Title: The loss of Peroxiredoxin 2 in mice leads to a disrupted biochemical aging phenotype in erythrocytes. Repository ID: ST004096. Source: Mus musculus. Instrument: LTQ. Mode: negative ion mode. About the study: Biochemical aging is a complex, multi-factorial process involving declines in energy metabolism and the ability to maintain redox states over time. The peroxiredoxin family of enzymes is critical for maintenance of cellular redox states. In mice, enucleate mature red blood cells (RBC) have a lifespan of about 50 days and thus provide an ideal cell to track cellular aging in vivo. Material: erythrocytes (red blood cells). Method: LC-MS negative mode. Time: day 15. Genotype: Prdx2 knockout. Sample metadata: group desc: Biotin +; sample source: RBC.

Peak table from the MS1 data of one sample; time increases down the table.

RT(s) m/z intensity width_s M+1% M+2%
35 260.3 1.5e3 3 - -
36 354.1 1.4e4 4 - -
36 460.6 9.0e3 2 12 -
36 451.7 6.2e3 3 15 -
36 436.7 2.7e3 2 - -
36 455.9 2.3e3 2 - -
36 349.2 2.2e3 2 - -
36 534.7 1.6e3 2 - -
36 386.9 8.8e3 4 24 26
36 366.8 7.2e3 4 - -
36 114.4 6.9e3 3 - -
36 380.7 5.0e3 2 - -
36 647.7 3.6e3 3 - -
36 558.3 3.5e3 2 - -
36 549.5 3.0e3 3 - -
36 478.6 2.8e3 3 - -
36 533.9 2.7e3 3 - -
36 631.7 2.7e3 2 34 -
36 782.5 2.3e3 3 - -
36 103.1 1.5e4 3 - -
36 117.1 1.3e4 3 - -
36 490.6 9.5e3 2 - -
36 484.8 8.6e3 3 - -
36 269.0 8.1e3 3 - -
36 402.8 7.0e3 3 - -
36 529.9 5.4e3 3 - -
36 660.3 4.3e3 3 - -
36 582.6 4.0e3 3 - -
36 701.6 3.9e3 3 - -
36 680.8 3.7e3 3 - -
36 211.1 3.5e3 3 - -
36 328.7 2.9e3 2 - -
36 889.1 2.6e3 3 - -
36 725.6 2.6e3 3 - -
36 502.4 2.4e3 2 - -
36 378.9 2.1e3 2 - -
36 656.6 1.9e3 2 - -
36 685.0 1.8e3 2 - -
36 995.5 1.8e3 2 - -
36 236.2 1.7e3 4 - -
36 330.6 1.6e3 5 - -
36 443.2 1.5e3 4 - -
37 289.1 1.4e4 3 23 -
37 506.1 1.2e4 2 - -
37 333.9 8.5e3 3 - -
37 243.0 8.3e3 4 - -
37 603.6 8.0e3 2 - -
37 585.6 8.0e3 2 - -
37 742.0 6.5e3 2 16 -
37 252.6 5.4e3 2 - -
37 562.6 4.3e3 3 - -
37 627.6 4.2e3 2 - -
37 791.1 3.1e3 2 - -
37 782.1 3.1e3 3 - -
37 686.4 2.5e3 2 - -
37 558.8 1.8e3 1 - -
37 536.6 1.8e3 2 - -
37 679.4 1.5e3 2 - -
37 662.7 9.0e3 1 - -
37 259.1 6.3e3 4 - -
37 282.3 6.0e3 3 - -
37 839.6 5.7e3 3 - -
37 229.2 3.4e3 4 - -
37 438.8 2.6e3 3 - -
37 760.5 2.4e3 2 - -
37 237.0 2.1e3 4 - -
37 287.9 1.9e3 4 - -
37 735.3 1.8e3 3 63 -
37 261.1 1.5e3 3 - -
37 747.9 1.4e3 3 - -
38 306.3 1.5e4 3 - -
38 904.5 8.9e3 2 - -
38 352.8 4.8e3 1 - -
38 615.3 2.7e3 3 - -
38 257.1 2.1e3 3 - -
38 444.9 2.0e3 2 - -
38 175.0 1.1e4 4 - -
38 160.1 7.1e3 2 - -
38 323.1 5.4e3 2 - -
38 370.8 4.7e3 2 - -
38 258.0 4.4e3 2 - -
38 340.2 3.6e3 2 - -
38 228.2 3.0e3 4 - -
38 234.1 2.6e3 2 - -
38 250.9 2.1e3 3 - -
38 286.2 1.7e3 3 - -
38 321.0 1.7e3 3 - -
38 645.9 1.5e3 2 - -
39 131.1 8.6e3 3 - -
39 160.2 8.4e3 3 - -
39 267.1 8.2e3 3 - -
39 230.1 6.9e3 2 - -
39 312.9 6.3e3 2 - -
39 364.9 5.8e3 2 - -
39 606.1 3.4e3 2 - -
39 220.2 3.0e3 1 - -
39 491.9 2.8e3 2 - -
39 349.1 2.2e3 2 - -
39 401.0 2.2e3 2 - -
39 204.3 1.8e3 5 - -
